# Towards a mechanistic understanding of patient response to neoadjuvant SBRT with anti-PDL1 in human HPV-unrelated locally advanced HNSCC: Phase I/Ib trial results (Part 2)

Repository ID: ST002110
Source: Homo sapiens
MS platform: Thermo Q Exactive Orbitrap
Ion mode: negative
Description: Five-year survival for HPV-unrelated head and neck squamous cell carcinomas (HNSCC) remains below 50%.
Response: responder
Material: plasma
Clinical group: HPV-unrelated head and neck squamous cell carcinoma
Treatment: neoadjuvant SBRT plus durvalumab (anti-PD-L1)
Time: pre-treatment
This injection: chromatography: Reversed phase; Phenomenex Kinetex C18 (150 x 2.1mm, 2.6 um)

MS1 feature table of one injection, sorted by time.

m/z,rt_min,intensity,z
137.891,1.05,3.3e4,-
126.030,1.05,2.4e4,-
288.778,1.05,1.6e4,-
152.938,1.05,1.1e4,-
168.040,1.05,1.1e4,-
148.948,1.05,1.0e4,-
138.889,1.05,9.6e3,-
240.981,1.05,7.4e3,-
150.946,1.05,6.7e3,-
152.885,1.05,6.4e3,-
168.077,1.05,5.8e3,-
266.834,1.05,5.3e3,-
105.959,1.05,5.2e3,-
123.030,1.06,8.9e3,-
79.016,1.06,5.5e3,-
140.001,1.06,5.3e3,-
139.014,1.07,9.6e3,-
222.976,1.07,7.3e3,-
144.019,1.07,6.2e3,-
117.020,1.08,6.6e3,-
106.003,1.08,4.9e3,-
94.003,1.09,2.8e4,-
131.035,1.09,1.6e4,-
121.998,1.09,1.2e4,-
100.014,1.09,6.0e3,-
93.008,1.10,5.7e4,-
109.003,1.10,2.1e4,-
156.040,1.10,1.1e4,-
114.029,1.10,1.0e4,-
174.946,1.10,8.6e3,-
226.965,1.10,8.0e3,-
177.041,1.10,6.0e3,-
158.035,1.10,5.1e3,-
129.018,1.10,8.3e3,-
139.039,1.10,5.4e3,-
116.042,1.10,5.1e3,-
126.038,1.10,4.8e3,-
184.985,1.11,6.5e3,-
775.846,1.11,6.5e3,-
121.941,1.11,4.5e3,-
146.071,1.13,6.2e3,-
377.005,1.13,5.0e3,-
119.034,1.13,5.0e3,-
131.035,1.14,1.3e4,-
91.029,1.15,1.7e5,-
165.041,1.15,7.4e3,-
194.988,1.15,6.2e3,-
292.945,1.15,6.0e3,-
192.077,1.15,5.2e3,-
225.061,1.15,5.2e3,-
151.014,1.15,5.0e3,-
150.001,1.15,4.7e3,-
118.926,1.15,2.5e4,-
173.117,1.15,6.4e3,-
120.953,1.15,5.7e3,-
199.097,1.15,4.9e3,-
162.967,1.18,3.4e4,-
109.014,1.18,5.8e3,-
353.995,1.18,4.4e3,-
76.002,1.19,1.1e4,-
151.025,1.19,5.6e3,-
117.044,1.19,4.9e3,-
114.988,1.19,4.6e3,-
112.003,1.20,1.5e4,-
108.027,1.20,5.5e3,-
132.944,1.20,4.9e3,-
121.014,1.20,4.4e3,-
203.092,1.20,4.3e3,-
138.030,1.21,2.9e4,-
115.014,1.21,2.6e4,-
132.029,1.21,1.7e4,-
177.077,1.21,7.6e3,-
203.022,1.21,4.6e3,-
120.019,1.21,3.8e4,-
131.035,1.21,1.4e4,-
162.030,1.21,7.4e3,-
159.040,1.21,6.7e3,-
222.030,1.21,6.4e3,-
123.008,1.21,5.2e3,-
158.035,1.21,4.7e3,-
91.029,1.22,1.8e5,-
118.925,1.24,2.6e4,-
239.077,1.24,7.1e3,-
140.001,1.24,6.7e3,-
176.969,1.24,6.0e3,-
196.061,1.24,5.0e3,-
170.081,1.24,4.9e3,-
111.019,1.25,8.5e4,-
232.059,1.25,3.8e4,-
230.012,1.25,2.7e4,-
172.957,1.25,2.4e4,-
150.888,1.25,2.0e4,-
208.960,1.25,1.5e4,-
345.001,1.25,1.1e4,-
197.042,1.25,1.0e4,-
130.050,1.25,8.7e3,-
232.921,1.25,6.6e3,-
146.996,1.25,6.4e3,-
196.905,1.25,5.7e3,-
154.050,1.25,5.5e3,-
140.070,1.25,5.2e3,-
152.885,1.25,4.8e3,-
154.946,1.26,7.8e3,-
169.122,1.26,5.1e3,-
80.000,1.26,3.7e4,-
107.011,1.26,1.1e4,-
106.003,1.26,4.6e3,-
124.014,1.27,5.2e4,-
136.014,1.28,1.5e4,-
89.013,1.28,1.4e4,-
131.035,1.28,1.3e4,-
132.019,1.28,1.1e4,-
112.026,1.28,6.2e3,-
142.040,1.28,5.7e3,-
208.939,1.29,1.0e4,-
222.955,1.29,9.3e3,-
232.975,1.29,8.5e3,-
79.016,1.29,6.2e3,-
76.011,1.29,5.9e3,-
86.006,1.29,5.6e3,-
139.039,1.29,5.0e3,-
134.071,1.29,4.7e3,-
133.014,1.29,4.1e3,-
96.031,1.29,4.1e3,-
204.063,1.30,9.6e3,-
83.012,1.30,4.8e3,-
154.013,1.30,4.2e3,-
207.105,1.31,5.7e3,-
166.025,1.31,4.8e3,-
99.924,1.31,2.7e4,-
155.045,1.31,2.4e4,-
192.928,1.31,2.1e4,-
106.927,1.31,1.2e4,-
90.970,1.31,4.4e3,-
204.943,1.32,9.7e3,-
144.110,1.32,7.3e3,-
264.836,1.32,6.8e3,-
162.055,1.32,6.3e3,-
167.056,1.32,5.8e3,-
172.141,1.32,4.9e3,-
292.944,1.32,4.9e3,-
214.071,1.33,6.4e3,-
187.097,1.34,2.8e4,-
131.045,1.34,1.1e4,-
148.014,1.34,5.2e3,-
102.932,1.34,5.1e3,-
151.025,1.34,5.1e3,-
151.014,1.34,5.0e3,-
76.957,1.34,4.6e3,-
91.029,1.35,1.8e5,-
147.044,1.35,3.3e4,-
176.949,1.35,1.1e4,-
89.924,1.35,8.0e3,-
196.905,1.35,6.5e3,-
132.944,1.35,4.0e3,-
174.969,1.36,4.9e3,-
118.028,1.36,4.4e3,-
130.013,1.37,6.5e3,-
99.990,1.37,3.9e4,-
66.008,1.37,3.6e4,-
124.998,1.37,8.0e3,-
240.910,1.37,5.7e3,-
83.995,1.37,4.8e3,-
178.050,1.38,3.1e4,-
147.030,1.38,1.5e4,-
121.003,1.38,9.3e3,-
145.014,1.38,7.0e3,-
203.092,1.38,5.5e3,-
171.040,1.38,5.4e3,-
142.040,1.38,4.6e3,-
154.025,1.39,7.5e3,-
169.122,1.39,4.7e3,-
90.008,1.40,6.1e4,-
174.889,1.40,3.3e4,-
309.823,1.40,1.5e4,-
243.909,1.40,1.1e4,-
190.050,1.40,9.8e3,-
98.011,1.40,7.8e3,-
180.041,1.40,6.9e3,-
109.014,1.40,6.4e3,-
134.071,1.40,5.7e3,-
177.040,1.40,5.1e3,-
106.016,1.40,4.9e3,-
150.001,1.40,4.6e3,-
129.988,1.40,4.5e3,-
108.019,1.41,8.1e4,-
102.018,1.41,4.6e4,-
76.986,1.41,4.6e4,-
206.861,1.41,4.5e4,-
103.002,1.41,4.0e4,-
129.029,1.41,3.9e4,-
88.987,1.41,3.4e4,-
96.019,1.41,1.8e4,-
117.029,1.41,1.7e4,-
131.035,1.41,1.1e4,-
80.915,1.41,1.0e4,-
118.013,1.41,8.6e3,-
207.077,1.41,7.8e3,-
325.818,1.41,7.5e3,-
266.834,1.41,7.0e3,-
119.060,1.41,7.0e3,-
176.969,1.41,6.7e3,-
92.928,1.41,6.3e3,-
232.921,1.41,5.9e3,-
125.023,1.41,5.9e3,-
115.001,1.41,5.5e3,-
152.885,1.41,5.5e3,-
108.923,1.41,5.3e3,-
184.985,1.41,5.2e3,-
165.931,1.41,5.1e3,-
207.945,1.41,4.7e3,-
91.930,1.42,1.7e4,-
292.945,1.42,5.2e3,-
171.001,1.42,4.2e3,-
170.081,1.45,5.4e3,-
154.013,1.45,4.7e3,-
246.939,1.45,4.7e3,-
97.003,1.47,4.3e4,-
107.995,1.47,1.0e4,-
207.105,1.47,6.2e3,-
100.014,1.47,5.4e3,-
167.056,1.47,4.9e3,-
83.995,1.47,4.5e3,-
121.014,1.47,4.3e3,-
172.993,1.47,6.6e4,-
203.092,1.47,5.1e3,-
391.020,1.47,4.5e3,-
151.951,1.47,4.3e3,-
140.985,1.48,4.3e4,-
117.018,1.48,2.8e4,-
197.807,1.48,2.6e4,-
199.804,1.48,1.2e4,-
118.931,1.48,9.6e3,-
131.035,1.48,9.4e3,-
210.900,1.48,9.0e3,-
129.018,1.48,8.1e3,-
153.867,1.48,7.4e3,-
121.941,1.48,6.0e3,-
96.976,1.48,6.0e3,-
171.040,1.48,5.8e3,-
147.019,1.48,5.7e3,-
152.885,1.48,5.6e3,-
174.946,1.48,5.6e3,-
115.002,1.48,5.6e3,-
152.034,1.48,5.1e3,-
108.027,1.48,5.0e3,-
196.894,1.48,4.9e3,-
168.077,1.48,4.9e3,-
192.077,1.48,4.8e3,-
197.903,1.48,4.6e3,-
138.928,1.48,4.0e3,-
261.941,1.49,4.7e3,-
257.819,1.49,4.6e3,-
162.055,1.49,4.3e3,-
118.028,1.50,4.6e3,-
159.939,1.52,4.7e3,-
173.056,1.52,4.4e3,-
151.014,1.53,4.8e3,-
188.904,1.53,4.7e3,-
162.019,1.53,4.4e3,-
167.070,1.54,4.1e3,-
216.853,1.55,7.8e3,-
115.001,1.55,5.1e3,-
76.957,1.55,4.9e3,-
100.014,1.55,4.7e3,-
151.039,1.56,3.3e4,-
165.836,1.56,1.1e4,-
143.034,1.56,4.7e3,-
68.994,1.56,4.4e3,-
195.810,1.57,1.6e4,-
128.009,1.57,5.9e3,-
146.071,1.57,5.0e3,-
147.055,1.57,4.4e3,-
163.839,1.58,1.1e4,-
118.927,1.58,5.1e3,-
172.141,1.59,6.8e3,-
434.724,1.59,5.6e3,-
116.034,1.60,5.3e4,-
90.018,1.60,3.5e4,-
155.001,1.60,3.2e4,-
188.985,1.60,2.1e4,-
116.070,1.60,6.9e3,-
158.938,1.60,6.2e3,-
224.938,1.60,5.8e3,-
142.061,1.60,5.4e3,-
111.038,1.60,5.3e3,-
76.011,1.60,5.2e3,-
105.959,1.60,4.8e3,-
160.976,1.61,4.5e4,-
166.899,1.61,9.1e3,-
140.070,1.61,7.2e3,-
162.019,1.61,5.8e3,-
150.055,1.61,5.6e3,-
134.071,1.61,4.9e3,-
299.802,1.62,2.2e4,-
174.969,1.62,5.6e3,-
118.028,1.62,5.5e3,-
142.899,1.63,6.5e4,-
118.965,1.63,2.5e4,-
101.974,1.63,7.8e3,-
115.002,1.63,7.5e3,-
140.001,1.63,6.5e3,-
211.882,1.63,5.7e3,-
126.038,1.63,5.1e3,-
134.046,1.64,6.2e3,-
159.014,1.64,5.3e3,-
75.027,1.64,5.4e3,-
192.077,1.64,4.8e3,-
106.013,1.65,8.0e3,-
177.040,1.65,4.7e3,-
227.916,1.66,1.8e4,-
91.002,1.66,1.8e4,-
100.963,1.66,9.4e3,-
89.034,1.66,7.6e3,-
116.971,1.66,6.6e3,-
144.029,1.66,6.5e3,-
86.006,1.66,5.5e3,-
126.943,1.66,4.8e3,-
144.019,1.66,4.4e3,-
73.015,1.67,2.2e4,-
142.019,1.67,8.0e3,-
206.897,1.67,7.0e3,-
130.956,1.67,6.3e3,-
105.029,1.67,6.1e3,-
131.000,1.67,5.7e3,-
207.945,1.67,5.5e3,-
167.056,1.67,5.0e3,-
128.958,1.68,6.9e4,-
73.039,1.68,3.6e4,-
88.003,1.69,5.2e4,-
128.045,1.69,1.3e4,-
171.001,1.69,9.6e3,-
214.948,1.69,8.2e3,-
128.003,1.69,8.1e3,-
117.044,1.69,5.1e3,-
144.073,1.69,4.9e3,-
200.836,1.70,1.1e4,-
151.025,1.70,6.8e3,-
240.981,1.70,4.9e3,-
146.960,1.70,1.4e5,-
172.993,1.70,6.9e4,-
141.029,1.70,2.8e4,-
99.027,1.70,1.4e4,-
119.946,1.70,1.0e4,-
142.995,1.70,8.8e3,-
129.974,1.70,7.3e3,-
203.990,1.70,6.7e3,-
162.055,1.70,5.1e3,-
391.021,1.70,4.6e3,-
100.003,1.71,6.4e4,-
183.926,1.71,5.5e4,-
143.045,1.71,2.1e4,-
256.236,1.71,1.2e4,-
226.965,1.71,8.4e3,-
263.104,1.72,1.8e5,-
125.034,1.72,9.3e4,-
131.070,1.72,8.0e4,-
193.910,1.72,5.6e4,-
137.034,1.72,5.4e4,-
101.034,1.72,5.0e4,-
134.046,1.72,3.3e4,-
123.019,1.72,3.2e4,-
130.086,1.72,2.7e4,-
166.061,1.72,2.5e4,-
169.061,1.72,1.4e4,-
148.918,1.72,1.3e4,-
171.019,1.72,1.1e4,-
95.024,1.73,1.7e5,-
136.050,1.73,1.2e5,-
164.071,1.73,6.0e4,-
121.039,1.73,5.5e4,-
87.018,1.73,5.4e4,-
140.045,1.73,5.2e4,-
98.034,1.73,5.1e4,-
229.108,1.73,4.2e4,-
139.050,1.73,3.7e4,-
152.045,1.73,3.7e4,-
215.092,1.73,3.2e4,-
294.812,1.73,2.9e4,-
112.039,1.73,2.8e4,-
215.009,1.73,2.7e4,-
183.066,1.73,2.7e4,-
231.937,1.73,2.7e4,-
270.812,1.73,2.5e4,-
163.039,1.73,2.5e4,-
142.974,1.73,2.2e4,-
111.055,1.73,1.9e4,-
193.072,1.73,1.4e4,-
137.023,1.73,1.7e5,-
116.049,1.73,1.7e5,-
174.055,1.73,1.6e5,-
298.807,1.73,1.6e5,-
213.113,1.73,1.5e5,-
110.035,1.73,1.5e5,-
261.041,1.73,1.5e5,-
204.066,1.73,1.4e5,-
123.055,1.73,1.2e5,-
134.035,1.73,1.1e5,-
287.044,1.73,1.1e5,-
72.008,1.73,1.0e5,-
